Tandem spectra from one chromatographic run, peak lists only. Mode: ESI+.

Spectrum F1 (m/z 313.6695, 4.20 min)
{149.0543:18% 168.1211:13% 173.1228:19% 178.0676:15% 183.1516:17% 188.0434:26% 195.0382:17% 200.1663:100% 201.1644:52% 205.0681:13% 210.1019:13% 211.1320:14% 245.1322:15% 249.1421:13% 254.1267:18% 255.1369:13% 265.0988:16% 273.1328:40% 275.1924:19% 295.1949:19% 295.2238:44% 296.2300:13%}

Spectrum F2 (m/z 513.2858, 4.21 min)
{116.0655:20% 120.0487:10% 171.1523:25% 183.1459:11% 187.1136:11% 197.1319:11% 199.1402:26% 215.1373:20% 217.1390:21% 229.1568:22% 242.1401:10% 245.1182:100% 246.1183:14% 251.1670:13% 260.1289:11% 342.1902:10% 359.2086:16% 365.2604:11% 372.1984:10% 399.2110:10% 456.2510:11% 486.2749:11%}

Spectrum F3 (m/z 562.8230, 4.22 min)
{116.0736:68% 118.0853:40% 128.0562:35% 136.0766:54% 171.1465:68% 187.1142:43% 193.0960:58% 199.1076:46% 199.1523:37% 217.1126:49% 226.1239:40% 227.1057:41% 229.1603:100% 230.1172:55% 231.1064:36% 247.1338:41% 289.1757:36% 300.1538:38% 342.2056:38% 344.1816:83% 472.2372:57% 472.2779:34%}

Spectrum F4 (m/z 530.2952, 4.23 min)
{116.0728:10% 120.0802:11% 127.0909:13% 128.0808:10% 130.0606:10% 147.1091:9% 168.0641:10% 175.1062:10% 183.1506:9% 203.1131:12% 210.1013:9% 229.1542:100% 230.1569:30% 256.1499:12% 259.1444:11% 271.1535:15% 284.1100:10% 299.1408:24% 399.2126:9% 401.1608:11% 512.2834:10% 530.3004:92%}

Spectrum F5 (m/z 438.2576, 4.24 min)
{116.0725:100% 120.0423:14% 153.0703:12% 182.1165:30% 183.1343:15% 184.1257:11% 187.1117:11% 192.1456:16% 210.1133:33% 211.1472:36% 215.1352:12% 221.1030:16% 221.1254:11% 223.0511:12% 229.1606:12% 244.1345:12% 271.0911:12% 323.1946:22% 326.2018:19% 382.1363:12% 434.9843:14% 438.2596:53%}

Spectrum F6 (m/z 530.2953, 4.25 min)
{116.0709:28% 117.0715:9% 120.0887:12% 155.0846:13% 166.0922:10% 227.1011:10% 229.1111:16% 229.1555:100% 230.1176:14% 230.1624:30% 243.1517:10% 246.1574:9% 247.9837:9% 252.1331:9% 255.1129:11% 299.1346:15% 301.1361:10% 302.1337:16% 354.1998:10% 428.2322:10% 512.2571:10% 530.2975:50%}

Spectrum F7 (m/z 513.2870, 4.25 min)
{96.0800:24% 101.0699:22% 148.0432:20% 171.1455:60% 197.1228:20% 199.1123:26% 199.1507:62% 213.1195:21% 215.1791:23% 229.1567:96% 230.1615:22% 244.1331:24% 245.0765:26% 245.1138:100% 246.1194:25% 253.1330:22% 294.1726:25% 322.2041:22% 383.2235:20% 427.1987:24% 473.2881:25% 475.2688:30%}

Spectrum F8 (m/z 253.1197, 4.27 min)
{109.1002:4% 207.1082:100% 235.1230:12% 253.1226:78%}

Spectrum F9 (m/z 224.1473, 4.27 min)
{95.0160:19% 97.0516:31% 98.0462:15% 115.0537:14% 133.0695:23% 134.0752:21% 183.0821:15% 183.1215:9% 201.1309:100%}

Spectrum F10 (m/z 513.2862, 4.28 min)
{116.0728:29% 160.1158:69% 171.1491:44% 174.1227:67% 199.1460:22% 200.1572:26% 213.1254:17% 215.1385:100% 216.1538:20% 227.1072:35% 229.1366:30% 229.1566:37% 245.1050:88% 273.1955:42% 301.1904:81% 358.1415:18% 373.0357:17% 383.2270:25% 395.1802:31% 399.2005:17% 405.6888:25% 487.2815:19%}

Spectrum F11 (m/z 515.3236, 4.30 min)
{102.0624:11% 160.1124:26% 171.1451:12% 199.1450:16% 215.1040:13% 215.1405:40% 229.1555:23% 230.1578:18% 245.1138:100% 273.1974:45% 301.1906:29% 302.1976:17% 330.2178:15% 338.1417:12% 342.1757:15% 343.1515:14% 349.1675:22% 372.2224:12% 374.1988:11% 383.2287:15% 424.1771:12% 455.2853:13%}

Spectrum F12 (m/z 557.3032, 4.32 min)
{160.1131:6% 167.0833:6% 195.1121:4% 217.1382:7% 242.1489:4% 244.1276:6% 245.0632:7% 245.1138:100% 246.1110:14% 259.1797:21% 287.1747:11% 327.2074:4% 342.1777:9% 360.1931:15% 361.1951:5% 427.2697:6% 455.2610:12% 555.3275:5%}

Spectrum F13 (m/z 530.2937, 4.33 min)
{89.0615:18% 116.0651:26% 121.0820:18% 155.0874:35% 166.0866:23% 195.1492:19% 229.1554:100% 230.1555:51% 244.1399:21% 267.1412:19% 342.1220:29% 366.2047:21% 373.2299:18% 376.2263:22% 380.2321:18% 409.2904:18% 435.1972:20% 467.1405:21% 480.2568:20% 496.2379:18% 527.2855:18% 530.2914:77%}

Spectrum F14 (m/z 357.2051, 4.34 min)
{86.1004:13% 116.0740:19% 117.0737:15% 179.0410:13% 181.1236:9% 183.1459:11% 191.0573:15% 199.0894:9% 211.1477:14% 212.1367:9% 226.1167:10% 229.1559:100% 230.1601:12% 236.1516:12% 243.1690:13% 247.1203:96% 275.0890:12% 275.1126:21% 276.1158:20% 311.1789:16% 352.1315:11% 355.1447:10%}

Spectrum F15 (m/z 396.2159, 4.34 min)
{169.1300:13% 183.1486:17% 184.0758:13% 184.1532:12% 194.1181:13% 195.0844:23% 211.1439:32% 229.1522:100% 230.1576:26% 231.1161:29% 258.0399:18% 258.0640:46% 266.1351:24% 279.1277:12% 325.1406:86% 326.1386:11% 352.2239:16% 353.1316:55% 354.1435:37% 377.1383:16% 377.2122:13% 379.1330:11%}

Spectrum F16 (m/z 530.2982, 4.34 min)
{155.0811:31% 165.1452:10% 183.0608:11% 211.1405:11% 213.0559:11% 217.1283:10% 228.1736:10% 229.1547:100% 230.1594:12% 250.1138:10% 267.1241:9% 285.2011:10% 289.2073:10% 299.1384:16% 301.1243:10% 354.2256:9% 376.2107:16% 399.0835:11% 399.2026:15% 400.1634:10% 511.2709:10% 530.2959:83%}

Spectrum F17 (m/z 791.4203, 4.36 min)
{183.1488:45% 199.1071:8% 215.1402:12% 229.1537:100% 230.1217:10% 230.1647:15% 240.0549:25% 241.0571:15% 258.0627:51% 325.1403:94% 326.1520:17% 353.1387:36% 354.1375:28% 356.1442:8% 372.1793:9% 439.2949:16% 440.2813:13% 450.1608:11% 450.2017:16% 465.1384:9% 583.2870:10% 791.4222:89%}

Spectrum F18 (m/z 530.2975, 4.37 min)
{117.0971:5% 132.1009:6% 166.0694:5% 175.1038:5% 184.1062:6% 200.0740:11% 213.1298:5% 229.1551:100% 230.1610:17% 231.1122:5% 255.1096:7% 271.1450:6% 273.1340:10% 276.1664:5% 283.1086:6% 286.1868:6% 299.1349:9% 301.0577:6% 301.1345:5% 399.1167:6% 527.2469:6% 530.2940:15%}

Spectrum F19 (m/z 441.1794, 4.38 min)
{116.0713:4% 133.0604:4% 167.0583:6% 176.0723:4% 185.0639:6% 186.0793:5% 195.0614:5% 195.1098:4% 196.0617:7% 213.0697:9% 266.1290:100% 267.1320:20% 274.1421:5% 287.1421:4% 294.1273:25% 295.1252:8% 309.2134:4% 326.1872:6% 403.1984:5% 439.2853:11%}

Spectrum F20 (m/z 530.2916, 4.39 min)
{86.0852:9% 95.0815:9% 98.0607:8% 117.0728:9% 127.0898:9% 160.9283:10% 205.0797:9% 229.1562:100% 230.1644:12% 235.1160:14% 241.2101:8% 244.1369:9% 285.0773:9% 288.1287:9% 302.1634:11% 305.0936:8% 308.1056:9% 330.2203:9% 340.0469:8% 354.1600:8% 528.2236:8% 530.2968:65%}

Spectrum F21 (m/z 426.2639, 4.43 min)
{169.0732:19% 172.1377:21% 195.1045:14% 209.0788:19% 213.1555:17% 215.1407:100% 216.1443:17% 226.0793:17% 228.1296:14% 230.1165:16% 247.1174:15% 260.1749:13% 269.0614:14% 273.1963:17% 276.1991:16% 288.1602:17% 309.1424:18% 309.1908:34% 314.1430:16% 379.2571:25% 381.1636:16% 398.1623:15%}

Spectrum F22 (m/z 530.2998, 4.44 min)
{127.0822:12% 141.0247:15% 155.0737:21% 169.1326:15% 183.1610:18% 185.1310:13% 211.1396:15% 227.1236:14% 229.1571:100% 230.1470:12% 231.1026:14% 244.1338:24% 255.1143:15% 270.1357:17% 283.1346:13% 285.0893:14% 303.1539:14% 341.1691:15% 399.2333:13% 484.2218:17% 528.2097:14% 530.2981:62%}

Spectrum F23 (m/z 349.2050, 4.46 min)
{87.1012:11% 91.0538:16% 120.0467:14% 164.0528:12% 191.1164:12% 194.1129:11% 195.1282:15% 203.0598:9% 211.1333:22% 221.0770:9% 229.1549:100% 230.1524:12% 231.0901:15% 231.1246:57% 232.0856:12% 232.1297:13% 236.1022:10% 259.1178:29% 262.1916:9% 300.1812:13% 320.1766:14% 328.1758:14%}

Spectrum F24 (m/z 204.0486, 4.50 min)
{102.0880:23% 120.0418:19% 188.0737:50% 204.0509:100%}

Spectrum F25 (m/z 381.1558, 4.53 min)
{105.0340:17% 106.0410:3% 146.0115:3% 159.0919:2% 168.0529:2% 183.1071:2% 183.1445:3% 186.0919:3% 187.1099:2% 197.1275:2% 204.1213:2% 214.0763:3% 231.0949:3% 231.1267:9% 252.1386:2% 267.0557:2% 280.1380:2% 295.0484:3% 326.1764:2% 339.1029:2% 344.1703:2% 381.1554:100%}

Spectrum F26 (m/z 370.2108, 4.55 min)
{132.1031:10% 160.0526:7% 178.0642:10% 183.1486:6% 188.0484:10% 206.0587:12% 211.1397:8% 229.1557:91% 230.1530:7% 273.1349:100% 274.1416:11% 301.1301:44% 302.1351:11%}

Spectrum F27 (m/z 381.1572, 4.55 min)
{105.0362:29% 144.1118:14% 218.1376:22% 226.1140:14% 226.1790:13% 231.1187:32% 245.1285:20% 251.1332:27% 262.1441:13% 273.1305:33% 274.1434:26% 281.0723:15% 294.1893:14% 301.1303:15% 323.0981:20% 344.1807:13% 347.1986:28% 350.1569:13% 353.7085:13% 358.2201:15% 364.2148:15% 381.1551:100%}

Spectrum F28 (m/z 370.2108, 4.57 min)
{86.1014:36% 89.9645:18% 129.0841:19% 130.0673:18% 132.1026:14% 133.0607:18% 133.0994:15% 155.0698:19% 178.0421:18% 201.1260:13% 206.0619:18% 229.1545:100% 230.1510:15% 264.0672:23% 268.1227:15% 273.1306:63% 274.1387:16% 301.1345:99% 302.1180:19% 302.1468:16% 327.0159:15% 351.0337:19%}

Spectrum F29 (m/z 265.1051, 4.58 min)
{117.0805:10% 119.0852:7% 120.0447:9% 166.0849:8% 195.9631:8% 203.0934:5% 265.1078:100%}

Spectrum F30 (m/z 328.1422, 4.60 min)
{102.0519:26% 147.0867:25% 169.1297:36% 185.1694:39% 195.0924:28% 227.1051:27% 229.1032:34% 234.1142:24% 237.1180:25% 238.1082:46% 244.1273:61% 245.1320:34% 248.1178:30% 250.1111:26% 268.1246:26% 270.0956:33% 275.1354:36% 296.1381:30% 298.1263:100% 303.1220:26% 310.1340:57% 328.1430:31%}

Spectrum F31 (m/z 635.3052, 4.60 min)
{116.0699:56% 120.0820:26% 132.1062:26% 183.1376:25% 199.1282:20% 208.1188:20% 217.1397:26% 229.1534:49% 230.1438:21% 234.1348:29% 280.1386:22% 324.1387:22% 357.1886:100% 358.1924:29% 365.1810:20% 400.2174:22% 441.2317:21% 474.2721:26% 520.2544:52% 521.2485:37% 612.2057:21% 633.4104:24%}

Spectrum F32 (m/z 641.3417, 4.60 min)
{199.1106:9% 213.1173:11% 227.1024:10% 228.1031:10% 229.1294:17% 229.1575:17% 244.1245:14% 255.1064:9% 263.1443:10% 268.0879:9% 285.1307:13% 311.2053:9% 328.2094:11% 342.1761:13% 344.1840:100% 345.1827:13% 345.2073:10% 434.2105:9% 447.2478:10% 455.2691:20% 583.3330:11% 622.4089:10%}

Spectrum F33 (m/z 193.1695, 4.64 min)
{106.0634:13% 108.9590:11% 109.0276:3% 193.1725:100%}

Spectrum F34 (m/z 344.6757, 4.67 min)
{110.0665:9% 116.0680:41% 118.0822:12% 152.0214:7% 183.1452:9% 221.1142:9% 222.0663:27% 223.0692:6% 223.0847:9% 230.1081:13% 240.0828:26% 250.0673:7% 251.0649:9% 251.1586:9% 267.0948:9% 268.0709:18% 297.0378:8% 317.1005:6% 317.1415:12% 335.0877:8% 335.1522:100% 336.1619:16%}

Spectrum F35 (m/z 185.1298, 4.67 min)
{149.1343:60% 161.0955:42% 163.1171:78% 166.1173:100%}

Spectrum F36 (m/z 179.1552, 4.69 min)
{161.0580:56% 168.0784:100%}

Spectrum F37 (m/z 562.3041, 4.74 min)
{118.0882:19% 167.1317:19% 171.1499:23% 198.1117:23% 199.1255:24% 199.1413:24% 217.1336:42% 227.1062:34% 229.1062:22% 229.1516:23% 245.1309:25% 292.2481:19% 295.1633:83% 325.1516:21% 326.1658:27% 344.1507:21% 344.1846:100% 345.1863:78% 362.1880:25% 375.2397:18% 474.2385:24% 562.3068:19%}

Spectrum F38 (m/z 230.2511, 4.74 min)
{124.0851:40% 132.1017:20% 159.0772:27% 163.1151:24% 171.1093:26% 181.0995:100% 183.1155:26% 212.2343:28%}

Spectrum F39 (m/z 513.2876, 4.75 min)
{109.1032:19% 116.0764:19% 120.0820:20% 129.1043:20% 135.1136:18% 172.1552:18% 188.0736:20% 201.1218:15% 209.0962:41% 217.1223:17% 229.1664:17% 233.1477:22% 235.1137:18% 245.1154:100% 250.0202:22% 268.1577:19% 326.2043:15% 337.1175:25% 367.3033:15% 377.2153:15% 408.1606:16% 500.2433:19%}

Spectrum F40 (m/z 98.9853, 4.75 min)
{92.8781:7% 98.9851:100%}

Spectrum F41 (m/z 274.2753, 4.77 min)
{196.0627:10% 217.1688:10% 234.1286:8% 256.2878:4% 274.2778:100%}

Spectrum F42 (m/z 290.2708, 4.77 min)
{80.9468:13% 105.0282:10% 110.0741:12% 116.0717:10% 178.0847:10% 225.2308:14% 242.2440:38% 243.1726:9% 245.1140:9% 251.1248:9% 251.1421:15% 273.1831:8% 290.2693:100%}

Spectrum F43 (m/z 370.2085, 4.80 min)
{132.1012:6% 183.1481:8% 188.0439:10% 211.1475:6% 229.1569:100% 230.1572:11% 273.1375:27% 274.1381:8% 301.1325:18%}

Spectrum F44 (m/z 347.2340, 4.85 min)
{86.0999:11% 116.0035:5% 150.0557:5% 154.1562:6% 168.0628:5% 183.1472:5% 188.1157:4% 200.1656:100% 201.1691:4% 211.0994:6% 223.1582:5% 229.1427:7% 236.1313:6% 244.1351:7% 251.1478:7% 275.0888:5% 325.1049:5% 347.2317:14%}

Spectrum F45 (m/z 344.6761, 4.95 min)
{105.0351:6% 116.0398:5% 116.0714:100% 211.1450:6% 268.0731:14% 335.1534:37%}

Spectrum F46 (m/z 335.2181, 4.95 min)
{120.0921:4% 136.0768:19% 190.0699:15% 264.1183:28% 290.9896:13% 292.1043:13% 294.1096:9% 331.1170:10% 333.2108:11% 335.2178:100%}

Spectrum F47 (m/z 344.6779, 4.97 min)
{98.9738:5% 115.9942:5% 116.0708:100% 117.0525:6% 166.0682:6% 183.1537:9% 201.1115:6% 211.1386:9% 213.0943:5% 223.1304:5% 231.1256:7% 234.1440:5% 250.0626:9% 264.0983:5% 265.0769:5% 267.1015:6% 268.0742:36% 270.0428:5% 279.0869:5% 335.1172:12% 335.1558:71% 337.1661:9%}

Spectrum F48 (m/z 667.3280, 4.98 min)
{169.1344:13% 215.1179:15% 216.1453:20% 229.1268:22% 264.0922:28% 292.1086:100% 293.1085:41% 294.1019:13% 305.0287:13% 310.1185:12% 313.1655:14% 360.1574:18% 360.1977:15% 362.1938:12% 397.2194:13% 426.1400:13% 460.2154:13% 462.2343:14% 489.2393:14% 625.9568:16% 638.2576:12% 665.3778:12%}

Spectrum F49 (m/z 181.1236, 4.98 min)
{170.0247:100%}

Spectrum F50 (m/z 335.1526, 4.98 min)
{93.0716:7% 136.0717:20% 137.1795:5% 165.0584:12% 166.0558:12% 182.0793:100% 183.0789:11% 185.1090:5% 218.1152:9% 229.1313:7% 263.2084:6% 290.2155:13% 294.1177:7% 303.1274:5% 311.0807:8% 313.0185:5% 333.1875:8%}

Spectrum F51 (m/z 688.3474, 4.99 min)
{116.0722:34% 183.1499:16% 184.1558:33% 200.0403:18% 211.1439:80% 221.0532:19% 229.1357:39% 250.0587:20% 268.0669:63% 314.1426:16% 326.2066:92% 334.6776:16% 335.1490:100% 336.1591:18% 363.1522:69% 460.1911:33% 461.1990:40% 573.2891:60% 574.1057:20% 605.0368:16% 663.0074:19% 688.3500:42%}

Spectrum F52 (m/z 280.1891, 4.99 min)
{139.0828:65% 197.1327:74% 205.0290:49% 215.0514:26% 220.1137:100% 251.1200:71% 264.0375:78%}

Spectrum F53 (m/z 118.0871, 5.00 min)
{118.0857:100%}

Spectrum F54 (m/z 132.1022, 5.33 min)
{86.0951:28% 132.1030:100%}

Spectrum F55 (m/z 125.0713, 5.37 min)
{124.0853:63% 125.0324:27% 125.0708:100%}

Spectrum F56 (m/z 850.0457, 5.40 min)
{163.0174:7% 164.9590:9% 229.1624:5% 301.1074:6% 319.9352:9% 324.1955:6% 328.2026:8% 438.1964:5% 451.9334:8% 451.9612:6% 499.9424:6% 523.9650:6% 543.9561:10% 568.9722:5% 599.0293:6% 675.9729:11% 677.9727:5% 695.1825:5% 807.9946:100% 809.0021:25% 846.3057:5% 850.0540:26%}

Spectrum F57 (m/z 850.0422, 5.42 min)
{147.1143:5% 227.8913:5% 227.9278:11% 245.9211:5% 266.9190:5% 297.9278:6% 311.1508:6% 319.9272:8% 338.7768:7% 349.9509:6% 431.9488:6% 451.9482:8% 563.9592:6% 592.0812:7% 655.9869:5% 675.9041:5% 675.9869:14% 691.5209:5% 808.0025:100% 808.8642:5% 808.9908:13% 850.0483:45%}

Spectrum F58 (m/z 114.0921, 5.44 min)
{113.9596:19% 114.0904:100%}

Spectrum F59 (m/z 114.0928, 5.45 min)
{95.0145:14% 114.0909:100%}

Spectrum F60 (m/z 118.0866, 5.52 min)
{91.2506:13% 118.0850:100%}

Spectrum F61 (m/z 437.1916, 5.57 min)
{113.9613:7% 129.0953:28% 155.0464:23% 196.0759:21% 245.1256:10% 260.9672:12% 261.1467:15% 285.1046:16% 335.0242:23% 353.1279:20% 365.0171:5% 395.1572:18% 435.3045:14% 437.1879:100%}

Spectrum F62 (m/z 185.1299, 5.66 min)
{145.9627:31% 158.1372:16% 161.9540:17% 163.1137:20% 176.0951:7% 185.1298:100%}

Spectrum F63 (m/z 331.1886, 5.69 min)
{95.0857:7% 116.0726:9% 136.0724:6% 269.2206:7% 276.1660:10% 290.1819:6% 300.1542:5% 326.8947:6% 331.1898:100%}

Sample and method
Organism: Staphylococcus epidermidis
Mass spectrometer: maXis
Sample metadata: medium: Tryptic Soy Broth; setting: healthy human skin isolate; material: bacterial culture supernatant extract; extract: methanol
Study: Staphylococcus healthy skin isolates
